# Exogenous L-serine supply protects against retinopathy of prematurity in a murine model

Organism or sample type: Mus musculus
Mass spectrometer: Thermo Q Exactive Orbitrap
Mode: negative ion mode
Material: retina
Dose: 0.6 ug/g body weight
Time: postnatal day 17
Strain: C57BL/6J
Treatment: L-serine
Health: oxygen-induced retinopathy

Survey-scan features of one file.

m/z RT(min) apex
94.9958 14.52 2.1e4
481.9758 14.52 1.7e4
190.9699 14.56 3.5e4
94.9623 14.56 2.1e4
194.9383 14.59 2.7e4
183.9985 14.61 1.5e4
294.0278 14.61 1.5e4
196.9274 14.63 1.6e4
194.9383 14.66 3.3e4
338.9874 14.66 2.3e4
119.9746 14.66 1.7e4
196.9085 14.66 1.3e4
99.9245 14.68 5.7e4
236.9515 14.68 2.4e4
196.9012 14.68 2.1e4
156.9428 14.68 1.4e4
121.0505 14.75 4.2e4
120.0553 14.75 2.6e4
150.0658 14.75 1.8e4
175.0612 14.75 1.8e4
82.0398 14.75 1.6e4
123.0549 14.75 1.4e4
145.0505 14.77 4.6e4
260.5118 14.79 3.5e4
356.3860 14.79 2.2e4
92.0241 14.79 2.0e4
308.5057 14.79 1.3e4
231.0300 14.82 9.1e4
484.0476 14.82 6.6e4
269.5173 14.82 6.0e4
196.8934 14.82 3.5e4
140.0103 14.82 3.2e4
522.0320 14.82 3.2e4
536.0832 14.82 3.1e4
546.0740 14.82 2.1e4
208.5334 14.82 2.0e4
134.0458 14.82 1.9e4
382.0995 14.82 1.7e4
274.8711 14.82 1.6e4
132.0553 14.84 5.2e4
190.9712 14.84 3.0e4
240.8694 14.84 2.1e4
500.0217 14.84 1.6e4
237.8698 14.86 1.7e4
234.8708 14.86 1.4e4
665.2131 14.89 5.5e4
80.9639 14.89 4.4e4
238.8687 14.89 1.4e4
191.0668 14.93 3.0e4
114.9317 14.96 1.0e5
79.9561 14.96 2.2e4
113.9353 14.96 1.8e4
140.0104 14.98 2.3e4
94.9960 14.98 2.3e4
186.0772 14.98 1.7e4
94.9628 15.02 2.2e4
156.9426 15.07 1.9e4
190.9694 15.07 1.8e4
134.0457 15.07 1.3e4
192.9099 15.09 4.4e4
176.8938 15.09 1.3e4
80.9639 15.12 4.7e4
196.9033 15.12 1.5e4
165.0179 15.14 4.5e4
118.9255 15.14 2.8e4
94.9964 15.14 2.2e4
209.0078 15.16 5.0e4
174.9533 15.16 4.8e4
121.0281 15.16 1.7e4
235.9523 15.16 1.5e4
272.8821 15.19 7.4e4
155.9455 15.19 3.9e4
156.9429 15.19 2.2e4
116.9042 15.19 1.2e4
162.9586 15.21 1.7e4
233.9230 15.21 1.3e4
175.0612 15.21 1.3e4
368.9983 15.26 1.5e4
196.9747 15.28 6.0e4
237.9064 15.28 3.5e4
543.9638 15.30 2.3e4
499.1484 15.30 1.4e4
252.9231 15.32 8.4e4
234.9124 15.32 8.3e4
312.8899 15.32 3.0e4
191.0655 15.32 2.2e4
134.9717 15.32 2.0e4
330.9005 15.32 1.6e4
177.9016 15.35 1.6e4
167.9819 15.39 1.3e4
194.9384 15.42 4.0e4
292.8903 15.42 2.6e4
310.9009 15.42 2.3e4
135.0284 15.42 1.7e4
485.1326 15.42 1.6e4
178.9823 15.42 1.5e4
221.0294 15.42 1.3e4
196.9929 15.44 1.1e5
232.9234 15.44 9.5e4
173.9561 15.44 7.6e4
195.0496 15.44 4.0e4
273.8821 15.44 1.3e4
197.9924 15.44 1.2e4
273.8899 15.46 3.1e4
94.9958 15.46 2.4e4
156.9428 15.46 2.0e4
286.0556 15.51 1.8e4
134.0345 15.51 1.8e4
187.0611 15.51 1.3e4
91.0289 15.53 4.2e4
120.0189 15.53 3.2e4
95.0237 15.53 1.2e4
202.0720 15.53 1.2e4
227.2003 15.53 1.2e4
441.9836 15.55 4.8e4
418.0378 15.55 2.5e4
84.7150 15.55 1.4e4
402.9833 15.55 1.4e4
380.0278 15.58 9.5e4
146.0444 15.58 9.1e4
128.5260 15.58 6.3e4
362.0173 15.58 5.7e4
160.0279 15.58 3.3e4
343.0462 15.58 3.2e4
502.0120 15.58 3.0e4
137.5312 15.58 3.0e4
118.0396 15.58 3.0e4
685.0946 15.58 2.9e4
342.0121 15.58 2.9e4
418.0285 15.58 2.4e4
632.2364 15.58 2.4e4
133.0505 15.58 2.4e4
646.2526 15.58 2.3e4
417.9918 15.58 2.3e4
679.0873 15.58 2.2e4
198.0395 15.58 1.5e4
398.0384 15.58 1.5e4
177.0768 15.58 1.4e4
478.0047 15.58 1.3e4
116.0240 15.58 1.2e4
701.0681 15.58 1.2e4
424.0350 15.61 2.6e4
358.0083 15.61 2.0e4
258.0609 15.61 1.8e4
149.0455 15.61 1.4e4
78.3856 15.61 1.4e4
660.2675 15.61 1.3e4
328.0469 15.61 1.3e4
101.0595 15.61 1.2e4
84.7147 15.61 1.2e4
302.1447 15.63 4.5e4
358.0170 15.66 6.3e4
274.1399 15.66 2.1e4
440.0196 15.66 2.0e4
131.0349 15.68 6.7e4
122.0345 15.68 3.8e4
157.0505 15.68 3.8e4
148.0502 15.68 3.7e4
90.0085 15.68 3.4e4
171.0663 15.68 3.0e4
130.0397 15.68 2.7e4
134.0346 15.68 2.7e4
159.0662 15.68 2.4e4
105.0445 15.68 2.4e4
162.0658 15.68 1.8e4
175.0612 15.68 1.8e4
147.0662 15.68 1.7e4
198.0771 15.68 1.2e4
89.0132 15.68 1.2e4
364.0250 15.70 4.0e4
319.9601 15.70 2.9e4
379.9990 15.70 2.0e4
338.9874 15.72 4.2e4
114.9327 15.72 3.2e4
462.0021 15.72 1.2e4
196.9013 15.79 2.0e4
272.8821 15.82 5.5e4
147.0284 15.84 4.1e4
154.0607 15.86 1.9e4
273.8821 15.86 1.3e4
94.9956 15.91 2.3e4
156.9429 16.00 3.9e4
183.9986 16.04 1.4e4
238.8905 16.04 1.2e4
304.9266 16.07 1.3e4
194.9384 16.09 5.8e4
94.9960 16.16 2.8e4
197.9925 16.16 1.7e4
156.9536 16.23 1.5e4
235.9523 16.25 1.8e4
208.9332 16.25 1.7e4
172.9159 16.25 1.5e4
122.9661 16.25 1.2e4
172.9985 16.25 1.2e4
94.9629 16.28 2.4e4
176.9278 16.30 1.2e4
94.9963 16.32 2.7e4
244.9598 16.32 1.8e4
172.9973 16.32 1.3e4
221.0294 16.34 2.1e4
